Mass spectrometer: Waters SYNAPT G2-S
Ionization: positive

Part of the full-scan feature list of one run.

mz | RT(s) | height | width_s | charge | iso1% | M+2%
303.027 | 27 | 1.7e4 | 3 | - | - | -
182.963 | 28 | 5.5e5 | 3 | - | - | -
183.964 | 28 | 1.4e5 | 3 | - | - | -
110.009 | 28 | 7.2e4 | 4 | 1 | 15 | -
129.015 | 28 | 5.5e4 | 3 | - | - | -
198.940 | 28 | 4.0e4 | 3 | - | - | -
268.948 | 28 | 2.1e4 | 3 | - | - | -
185.962 | 28 | 1.8e4 | 3 | - | - | -
309.166 | 29 | 2.5e4 | 3 | - | - | -
143.082 | 33 | 1.5e5 | 4 | - | - | -
381.079 | 33 | 7.0e4 | 5 | 1 | 11 | 7
365.106 | 33 | 3.1e4 | 5 | 1 | 13 | -
118.087 | 33 | 2.9e4 | 5 | - | - | -
203.151 | 33 | 2.5e4 | 4 | - | - | -
225.124 | 33 | 1.5e4 | 5 | - | - | -
705.185 | 33 | 1.1e4 | 4 | - | - | -
229.119 | 34 | 5.5e4 | 4 | - | - | -
198.087 | 34 | 1.7e4 | 4 | - | - | -
543.132 | 34 | 1.6e4 | 5 | 1 | 20 | -
140.071 | 35 | 2.8e4 | 5 | - | - | -
127.051 | 35 | 2.5e4 | 5 | - | - | -
259.093 | 35 | 1.9e4 | 3 | - | - | -
170.093 | 35 | 1.1e4 | 5 | - | - | -
212.103 | 37 | 3.2e4 | 4 | 1 | 10 | 4
128.107 | 37 | 2.6e4 | 4 | - | - | -
174.088 | 37 | 1.6e4 | 5 | - | - | -
123.056 | 37 | 1.4e4 | 4 | - | - | -
189.087 | 37 | 9.9e3 | 4 | - | - | -
110.060 | 37 | 9.6e3 | 5 | - | - | -
160.134 | 38 | 4.3e4 | 3 | 1 | 9 | -
130.050 | 38 | 2.2e4 | 4 | - | - | -
114.055 | 38 | 1.7e4 | 4 | - | - | -
173.093 | 38 | 1.5e4 | 4 | - | - | -
130.123 | 38 | 9.9e3 | 4 | - | - | -
215.016 | 39 | 9.3e4 | 4 | 1 | 6 | -
116.071 | 39 | 1.2e4 | 6 | - | - | -
407.032 | 39 | 1.2e4 | 4 | - | - | -
167.093 | 39 | 1.0e4 | 4 | - | - | -
230.990 | 39 | 9.9e3 | 4 | - | - | -
165.103 | 39 | 9.6e3 | 4 | - | - | -
